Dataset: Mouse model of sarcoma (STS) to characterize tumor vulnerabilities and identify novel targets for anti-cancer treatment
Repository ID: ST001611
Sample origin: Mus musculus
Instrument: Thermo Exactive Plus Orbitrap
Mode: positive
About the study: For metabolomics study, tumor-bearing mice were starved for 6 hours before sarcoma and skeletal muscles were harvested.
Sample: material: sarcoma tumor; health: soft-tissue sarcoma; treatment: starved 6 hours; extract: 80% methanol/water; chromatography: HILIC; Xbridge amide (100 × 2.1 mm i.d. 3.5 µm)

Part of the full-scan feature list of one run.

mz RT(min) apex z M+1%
232.166 10.58 8.5e4 - -
168.152 10.58 5.1e4 - -
248.161 10.58 4.5e4 - -
204.134 10.58 2.3e4 - -
312.204 10.58 2.3e4 - -
133.097 10.60 4.4e5 1 5
116.071 10.60 4.4e5 1 7
170.093 10.60 3.6e5 1 8
185.069 10.60 1.3e5 - -
260.172 10.60 1.1e5 - -
115.087 10.60 1.1e5 - -
205.155 10.60 1.0e5 - -
246.157 10.60 5.2e4 - -
174.124 10.60 4.6e4 - -
210.109 10.60 3.6e4 - -
226.087 10.60 3.5e4 - -
250.094 10.60 3.2e4 - -
203.071 10.60 2.8e4 - -
357.123 10.60 2.7e4 - -
209.075 10.60 2.5e4 - -
213.640 10.60 2.4e4 - -
213.121 10.60 2.4e4 - -
279.187 10.60 2.3e4 - -
171.053 10.60 2.2e4 - -
185.129 10.62 4.5e5 2 19
169.095 10.62 4.2e5 - -
369.250 10.62 3.8e5 1 22
148.116 10.62 3.7e5 1 6
193.132 10.62 2.6e5 2 17
191.077 10.62 1.8e5 1 7
129.103 10.62 1.7e5 - -
207.051 10.62 6.2e4 - -
258.111 10.62 5.5e4 - -
231.070 10.62 3.1e4 - -
144.139 10.62 3.0e4 - -
163.108 10.62 2.4e4 - -
112.076 10.62 2.4e4 - -
359.165 10.62 2.3e4 - -
252.163 10.65 1.0e5 2 26
190.157 10.65 6.8e4 - -
